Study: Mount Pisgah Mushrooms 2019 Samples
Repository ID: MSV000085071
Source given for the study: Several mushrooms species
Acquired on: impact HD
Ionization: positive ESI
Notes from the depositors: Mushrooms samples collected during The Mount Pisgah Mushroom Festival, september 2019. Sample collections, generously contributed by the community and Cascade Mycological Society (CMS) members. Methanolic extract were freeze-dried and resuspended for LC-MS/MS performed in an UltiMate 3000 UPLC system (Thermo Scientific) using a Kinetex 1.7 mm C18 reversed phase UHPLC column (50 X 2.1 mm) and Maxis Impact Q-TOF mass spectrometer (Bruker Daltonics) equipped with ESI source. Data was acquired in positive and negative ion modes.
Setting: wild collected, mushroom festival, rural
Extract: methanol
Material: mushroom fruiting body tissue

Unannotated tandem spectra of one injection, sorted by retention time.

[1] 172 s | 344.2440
Top [above 50% of base peak] at m/z 86.0664 185.1447.
High [20-50%] at m/z 72.0489.
Mid [5-20%] at m/z 70.0330 87.0698 132.0766 213.1411 229.1367 231.1533.
Low [below 5%] at m/z 186.1485.

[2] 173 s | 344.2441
Top [above 50% of base peak] at m/z 86.0664 185.1446.
High [20-50%] at m/z 72.0487.
Mid [5-20%] at m/z 87.0697 132.0763 199.1609 231.1534 245.1691.
Low [below 5%] at m/z 213.1424.

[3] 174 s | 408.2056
Top [above 50% of base peak] at m/z 86.0663 120.0544 215.1210.
High [20-50%] at m/z 166.0645 231.0964 249.1077 277.1047 291.0859 406.1902.
Mid [5-20%] at m/z 247.0916.

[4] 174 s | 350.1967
Top [above 50% of base peak] at m/z 86.0661 120.0544 157.1109 166.0642.
Mid [5-20%] at m/z 167.0678 185.1083 191.0967 194.0247 237.1060 250.0903.

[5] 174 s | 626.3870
Top [above 50% of base peak] at m/z 623.0310.
High [20-50%] at m/z 86.0663 155.0590 183.1301 211.1265 244.1138 254.1346 442.2596 624.0323.
Mid [5-20%] at m/z 129.0769.

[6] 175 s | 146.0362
Top [above 50% of base peak] at m/z 91.0247 117.0308 118.0382.
Mid [5-20%] at m/z 90.0161 92.0280 119.0418.

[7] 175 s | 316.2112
Top [above 50% of base peak] at m/z 143.0945 159.0689.
High [20-50%] at m/z 72.0490 86.0663 132.0560 144.0571 146.0940.
Mid [5-20%] at m/z 130.0394 158.0950 170.0386.

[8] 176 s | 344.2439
Top [above 50% of base peak] at m/z 86.0664 185.1447.
High [20-50%] at m/z 72.0490.
Mid [5-20%] at m/z 132.0767 173.1073 186.1481 213.1419 231.1539.
Low [below 5%] at m/z 87.0703.

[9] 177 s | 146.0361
Top [above 50% of base peak] at m/z 91.0248 117.0309 118.0381.
Mid [5-20%] at m/z 92.0288 119.0432.
Low [below 5%] at m/z 90.0164.

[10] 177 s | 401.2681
Top [above 50% of base peak] at m/z 86.0667 129.0771 143.0940 144.0568 171.0907 247.0921.
High [20-50%] at m/z 114.0286 116.0434 130.0238 231.1531.

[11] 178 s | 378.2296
Top [above 50% of base peak] at m/z 86.0663 120.0547 185.1444.
High [20-50%] at m/z 72.0491 166.0647.
Mid [5-20%] at m/z 172.0939 176.0861 213.1418 217.1190 265.1405.

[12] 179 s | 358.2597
Top [above 50% of base peak] at m/z 86.0663 199.1614.
Mid [5-20%] at m/z 87.0695 200.1644 227.1581 245.1706.

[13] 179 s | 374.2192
Top [above 50% of base peak] at m/z 86.0660 120.0547 185.1444 229.1376.
High [20-50%] at m/z 217.1163 372.1717.
Mid [5-20%] at m/z 70.0323 72.0482 166.0640 172.0940.

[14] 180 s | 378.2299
Top [above 50% of base peak] at m/z 120.0545.
High [20-50%] at m/z 86.0663 229.1373 263.1247.
Mid [5-20%] at m/z 70.0330 121.0579 166.0652 185.1446 217.1166 233.1476.

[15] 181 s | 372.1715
Top [above 50% of base peak] at m/z 120.0545 282.1350 372.1718.
High [20-50%] at m/z 292.1205 310.1323.
Mid [5-20%] at m/z 86.0666 166.0650 254.1381 264.1234 283.1385.

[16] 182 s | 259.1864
Top [above 50% of base peak] at m/z 86.0664.
High [20-50%] at m/z 146.0947 182.0761.
Mid [5-20%] at m/z 69.0371 84.0496 107.0590 120.0535 136.0386 144.0564 155.0468.

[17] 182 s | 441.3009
Top [above 50% of base peak] at m/z 86.0664 120.0545 169.1119 185.1446 213.1420.
High [20-50%] at m/z 116.0441 183.1287 199.1614 229.1377 249.1086.

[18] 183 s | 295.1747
Top [above 50% of base peak] at m/z 194.0253 295.1751.
High [20-50%] at m/z 208.0423 250.0918.
Mid [5-20%] at m/z 164.9964 195.0288.
Low [below 5%] at m/z 182.0241 209.0455 251.0951 278.1724.

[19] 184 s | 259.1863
Top [above 50% of base peak] at m/z 86.0663.
High [20-50%] at m/z 146.0940 257.1492.
Mid [5-20%] at m/z 117.0419 130.0419 147.0523.
Low [below 5%] at m/z 120.0539 145.0526 156.0566.

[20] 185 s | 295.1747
Top [above 50% of base peak] at m/z 295.1749.
High [20-50%] at m/z 120.0552 134.0723 194.0266 232.1536 248.1485 250.1647.
Mid [5-20%] at m/z 222.1318 230.1379 250.0908.

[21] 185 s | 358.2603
Top [above 50% of base peak] at m/z 86.0664 187.1235.
High [20-50%] at m/z 199.1605.
Mid [5-20%] at m/z 116.0447 129.0405 132.0780 142.0991 197.1084 202.0878 245.1691.

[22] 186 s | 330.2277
Top [above 50% of base peak] at m/z 86.0662 157.1108.
High [20-50%] at m/z 146.0938.
Mid [5-20%] at m/z 87.0698 144.0571 185.1073 217.1366 284.0786.
Low [below 5%] at m/z 172.1113.

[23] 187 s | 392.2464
Top [above 50% of base peak] at m/z 86.0664 236.0749.
High [20-50%] at m/z 199.1622.
Mid [5-20%] at m/z 120.0540 130.0399 166.0648 194.0251 237.0779 250.0933 279.1613.

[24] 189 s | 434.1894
Top [above 50% of base peak] at m/z 86.0665 159.0621 188.0503.
High [20-50%] at m/z 120.0540 142.0090 162.0003 179.0272 199.1612 403.1928 418.2512.

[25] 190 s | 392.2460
Top [above 50% of base peak] at m/z 86.0661 120.0545 199.1611 250.0914.
High [20-50%] at m/z 194.0249.
Mid [5-20%] at m/z 87.0699 166.0653 208.0428 248.0761 279.1565.

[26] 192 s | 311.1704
Top [above 50% of base peak] at m/z 311.1711.
High [20-50%] at m/z 278.1729 292.1201.
Mid [5-20%] at m/z 70.0331 120.0546 194.0384 195.0486 264.1235 279.1768 293.1245.

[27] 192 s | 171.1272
Top [above 50% of base peak] at m/z 72.0124.
High [20-50%] at m/z 83.0556 89.0412 171.1279.
Mid [5-20%] at m/z 67.0218 73.0150 79.0235 81.0393 93.0410 95.0562.

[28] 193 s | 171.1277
Top [above 50% of base peak] at m/z 72.0123.
High [20-50%] at m/z 83.0552 171.1275.
Mid [5-20%] at m/z 79.0233 81.0395 89.0416 91.0247 115.0274.
Low [below 5%] at m/z 95.0573.

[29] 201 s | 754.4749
Top [above 50% of base peak] at m/z 415.2122.
High [20-50%] at m/z 227.1585 284.1108 416.2147.
Mid [5-20%] at m/z 86.0666 155.0590 199.1619 243.1185 397.2003 528.3008.

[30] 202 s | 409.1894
Top [above 50% of base peak] at m/z 250.0918.
High [20-50%] at m/z 194.0255.
Mid [5-20%] at m/z 208.0427 248.0762 251.0955.
Low [below 5%] at m/z 182.0243 195.0289.

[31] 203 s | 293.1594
Top [above 50% of base peak] at m/z 293.1625.
High [20-50%] at m/z 105.0416 120.0564 131.0578 132.0604 160.0525 161.0784 222.1312 227.1250 256.1202.

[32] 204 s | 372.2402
Top [above 50% of base peak] at m/z 129.0768.
High [20-50%] at m/z 84.0501 154.1366 211.1612 257.1695.
Mid [5-20%] at m/z 86.0667 98.0676 259.1494 370.1911 372.2401.

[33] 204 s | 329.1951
Top [above 50% of base peak] at m/z 170.0963.
High [20-50%] at m/z 128.0453.
Mid [5-20%] at m/z 82.0345 158.0952 171.0987 184.1132.
Low [below 5%] at m/z 142.0624 292.1191.

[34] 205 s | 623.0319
Top [above 50% of base peak] at m/z 540.0037 623.0315.
High [20-50%] at m/z 477.9850 558.0157.
Mid [5-20%] at m/z 351.9518 393.9653 413.9729 455.9831 475.9906 541.0060.

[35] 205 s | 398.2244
Top [above 50% of base peak] at m/z 287.1581 364.1460 382.1569.
High [20-50%] at m/z 186.1073 354.1615.
Mid [5-20%] at m/z 120.0546 170.0977 243.1308 292.1205 310.1319.

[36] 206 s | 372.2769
Top [above 50% of base peak] at m/z 86.0663.
High [20-50%] at m/z 199.1613.
Mid [5-20%] at m/z 120.0545 144.0573 146.0936 162.0372 197.1138 199.0882 216.1044 259.1854.

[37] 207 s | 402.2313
Top [above 50% of base peak] at m/z 186.1075 243.1332 287.1584.
High [20-50%] at m/z 130.0403 400.2463.
Mid [5-20%] at m/z 86.0660 98.0674 184.1122 187.1113 341.1981.

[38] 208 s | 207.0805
Top [above 50% of base peak] at m/z 145.0237.
High [20-50%] at m/z 117.0261 144.0198.
Mid [5-20%] at m/z 116.0220 146.0265.
Low [below 5%] at m/z 90.0121.

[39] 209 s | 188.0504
Top [above 50% of base peak] at m/z 144.0204 145.0280 160.0532.
High [20-50%] at m/z 130.0399.
Mid [5-20%] at m/z 117.0306 128.0242 129.0305 146.0341 156.0215 188.0500.

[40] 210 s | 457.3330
Top [above 50% of base peak] at m/z 185.1445 188.0502 213.1410.
High [20-50%] at m/z 86.0662 120.0541 146.0943 242.0640 245.1694.
Mid [5-20%] at m/z 72.0488 239.0723.

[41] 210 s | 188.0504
Top [above 50% of base peak] at m/z 144.0205 145.0281 160.0530.
High [20-50%] at m/z 130.0396.
Mid [5-20%] at m/z 117.0302 128.0236 129.0313 146.0329 156.0225 188.0488.

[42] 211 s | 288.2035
Top [above 50% of base peak] at m/z 256.0218.
High [20-50%] at m/z 212.9769 258.0192.
Mid [5-20%] at m/z 119.0589 196.9797 214.9749 257.0252.
Low [below 5%] at m/z 84.9978 198.9764.

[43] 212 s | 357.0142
Top [above 50% of base peak] at m/z 296.9901.
High [20-50%] at m/z 212.1828 240.9970.
Mid [5-20%] at m/z 86.0661 98.0677 187.0875 213.0007 243.1547 297.9931 357.0141.

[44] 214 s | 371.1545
Top [above 50% of base peak] at m/z 142.0078 159.0612.
High [20-50%] at m/z 296.9913.
Mid [5-20%] at m/z 109.0738 160.0642 170.0060 240.9967 243.1553 268.9940 357.0153.

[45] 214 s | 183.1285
Top [above 50% of base peak] at m/z 151.0160.
High [20-50%] at m/z 72.0491.
Mid [5-20%] at m/z 81.0328 83.0186 84.9275 95.0194 97.9416 122.0317 123.0564 165.0290.

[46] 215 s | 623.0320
Top [above 50% of base peak] at m/z 540.0030 623.0323.
High [20-50%] at m/z 477.9860 558.0157.
Mid [5-20%] at m/z 393.9621 413.9699 415.9634 455.9830 475.9908 541.0073.

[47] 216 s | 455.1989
Top [above 50% of base peak] at m/z 455.1991.
High [20-50%] at m/z 219.0296 259.1517.
Low [below 5%] at m/z 151.0899 212.1835 220.0330 260.1551 294.1348 322.1325.

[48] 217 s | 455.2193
Top [above 50% of base peak] at m/z 219.0300 259.1519.
High [20-50%] at m/z 455.2187.
Mid [5-20%] at m/z 151.0892 220.0335 260.1557.

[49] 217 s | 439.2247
Top [above 50% of base peak] at m/z 439.2240.
Mid [5-20%] at m/z 277.1638.
Low [below 5%] at m/z 86.0660 120.0544 184.1131 203.0334 259.1515 267.1555 278.1674 399.2199.

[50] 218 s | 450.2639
Top [above 50% of base peak] at m/z 127.0859 151.0895 155.0837 219.0296 237.1691 259.1519.
High [20-50%] at m/z 86.0667 133.0791 222.1311 447.2783.

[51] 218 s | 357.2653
Top [above 50% of base peak] at m/z 198.1663 323.0818.
High [20-50%] at m/z 72.0492 84.0505 243.1540.
Mid [5-20%] at m/z 88.0091 144.0777 169.1480 199.1685 320.1502.

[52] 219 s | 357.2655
Top [above 50% of base peak] at m/z 84.0504 198.1659.
High [20-50%] at m/z 72.0488 243.1535 323.0798.
Mid [5-20%] at m/z 84.9977 88.0095 144.0781 169.1486 199.1693.

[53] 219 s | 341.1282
Top [above 50% of base peak] at m/z 184.1131.
High [20-50%] at m/z 142.0627 265.0709 309.0999.
Mid [5-20%] at m/z 128.0456 185.1154 266.0749 292.1208 296.1525 324.1509.

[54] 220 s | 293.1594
Top [above 50% of base peak] at m/z 293.1594.
Low [below 5%] at m/z 93.0393 97.0343 121.0739 135.0915 144.0205 145.0779 168.1232 190.0668 229.1416.

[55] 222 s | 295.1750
Top [above 50% of base peak] at m/z 293.1589.
High [20-50%] at m/z 295.1744.

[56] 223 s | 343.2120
Top [above 50% of base peak] at m/z 184.1128.
High [20-50%] at m/z 116.0432 142.0630.
Mid [5-20%] at m/z 86.0667 185.1164 230.1008 233.0661 250.1398 296.1502 306.1328.

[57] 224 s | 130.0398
Top [above 50% of base peak] at m/z 130.0397.
High [20-50%] at m/z 77.0071 103.0259.
Mid [5-20%] at m/z 95.0204 102.0178 105.0169 128.0244.
Low [below 5%] at m/z 78.0113 104.0294.

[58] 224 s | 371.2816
Top [above 50% of base peak] at m/z 98.0676 212.1830.
High [20-50%] at m/z 86.0660 155.0951 201.1045 257.1707.
Mid [5-20%] at m/z 144.0788 183.1648 196.9807 213.1861.

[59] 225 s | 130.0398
Top [above 50% of base peak] at m/z 130.0395.
High [20-50%] at m/z 77.0080 103.0256 105.0174.
Mid [5-20%] at m/z 95.0208 102.0174 104.0291 128.0232.

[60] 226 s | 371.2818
Top [above 50% of base peak] at m/z 86.0664 98.0677 212.1821.
High [20-50%] at m/z 155.0955 196.9812 201.1049 212.9758 257.1703.
Mid [5-20%] at m/z 127.0977 213.1855.
